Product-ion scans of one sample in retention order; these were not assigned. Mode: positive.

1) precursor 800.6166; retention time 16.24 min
over 30%	741.5281
5 to 30%	459.2858 460.3560 461.2952 617.5211 712.5873 713.5712 740.6170

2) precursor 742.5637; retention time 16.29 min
over 30%	683.4473
5 to 30%	184.0024 570.6544 618.6189

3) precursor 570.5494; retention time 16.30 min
over 30%	225.1611 272.2813
5 to 30%	123.0584 135.0170 149.1534 151.0587 254.2750 271.3077 328.3061 496.4638

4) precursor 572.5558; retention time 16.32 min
over 30%	225.2323 226.1922 272.2651 273.3411
5 to 30%	135.1083 136.1405 227.2286 254.2783 255.3145 256.3132

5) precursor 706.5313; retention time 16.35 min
over 30%	184.0742
5 to 30%	185.0778 186.0786

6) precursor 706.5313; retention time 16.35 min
over 30%	184.0286 185.0420
5 to 30%	186.0427

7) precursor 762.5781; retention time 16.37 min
over 30%	184.0739
5 to 30%	215.9262 268.0264 463.0592 502.9808 543.1082 550.3325 573.7845 577.5186 714.2362

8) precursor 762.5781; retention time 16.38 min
over 30%	184.1071 621.5790 704.6294
5 to 30%	476.5070 550.4742 563.7105 577.6314 703.7748 719.6427 743.9141

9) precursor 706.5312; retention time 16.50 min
over 30%	184.0739
5 to 30%	185.0775 186.0783

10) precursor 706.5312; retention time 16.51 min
over 30%	184.0338
5 to 30%	185.0148 185.9997

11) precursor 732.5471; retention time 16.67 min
over 30%	184.0450
5 to 30%	185.0468 186.0291

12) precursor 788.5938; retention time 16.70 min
over 30%	184.0741
5 to 30%	146.9819 185.0764 283.8171 299.3054 305.6701 490.2999 514.0958 516.5566 545.4435

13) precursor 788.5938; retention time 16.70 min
over 30%	603.6533 647.6503 728.7850 729.5625 730.6070 770.6688
5 to 30%	184.0831 299.3506 476.3846 589.6472

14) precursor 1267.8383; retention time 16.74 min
over 30%	726.6446 749.4124 902.5291 932.2355 985.4454 1041.7565 1097.9180 1135.2161 1152.4080 1251.1624

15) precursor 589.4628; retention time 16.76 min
over 30%	313.2413
5 to 30%	327.3232 339.3120 531.4789
up to 5%	251.2590 259.2415

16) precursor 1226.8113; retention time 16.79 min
over 30%	1097.7200 1153.5308
5 to 30%	931.6508 1041.6292 1097.0090
up to 5%	985.5381 1040.5585 1095.8737

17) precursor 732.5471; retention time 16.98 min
over 30%	184.0701 185.0371
5 to 30%	186.0270

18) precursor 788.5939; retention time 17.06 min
over 30%	184.0739
5 to 30%	603.5356
up to 5%	163.2035 555.9495 647.5049 735.2905 779.6922

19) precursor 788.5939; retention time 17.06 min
over 30%	603.4446 647.5413 730.4691
5 to 30%	183.9779 346.1438 367.1588 368.1225 476.4728 729.4855 770.7415

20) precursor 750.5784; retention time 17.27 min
over 30%	609.5752 692.6198
5 to 30%	184.0997 392.2970 565.3334 578.7465 608.5486 732.6882 741.7307
up to 5%	388.3295

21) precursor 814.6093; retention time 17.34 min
over 30%	184.0741 631.4719
5 to 30%	146.9814 323.9603 328.1589 603.7798 609.4881 629.5484 755.4692 796.5764

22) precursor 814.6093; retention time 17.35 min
over 30%	629.5775 755.4075 756.5959
5 to 30%	184.0711 627.5695 628.6572 631.6480 673.6312 796.7894 814.6172

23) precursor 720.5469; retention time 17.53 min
over 30%	184.0740
5 to 30%	185.0776 186.0784 720.5471

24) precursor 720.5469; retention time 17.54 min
over 30%	184.0504
5 to 30%	185.0424 186.0561
up to 5%	596.5637

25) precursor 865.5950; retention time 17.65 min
over 30%	680.6286
5 to 30%	579.6859 679.5601 780.4979 821.7654 847.3776
up to 5%	764.6140 805.6202 848.4302

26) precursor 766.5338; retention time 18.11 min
over 30%	146.9824 184.0742 561.4901 583.4720
5 to 30%	340.2932 625.5129 707.4646
up to 5%	339.2906

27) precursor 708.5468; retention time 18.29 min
over 30%	184.0742
5 to 30%	185.0777 186.0785

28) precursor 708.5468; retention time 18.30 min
over 30%	184.0460
5 to 30%	185.0698 186.0647

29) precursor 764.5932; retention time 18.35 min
over 30%	184.0741
5 to 30%	104.1073 339.2904 623.5046 746.5498

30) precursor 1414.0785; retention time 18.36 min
over 30%	706.5365 707.5527 708.5676
5 to 30%	720.5693 721.5986 722.6129 890.6455
up to 5%	891.7256 1355.1759

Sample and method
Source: Homo sapiens
Instrument: LTQ Orbitrap Velos
This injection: time: 48 h; treatment: viral protein orf6 plasmid; material: cells; strain: HEK293T
Study: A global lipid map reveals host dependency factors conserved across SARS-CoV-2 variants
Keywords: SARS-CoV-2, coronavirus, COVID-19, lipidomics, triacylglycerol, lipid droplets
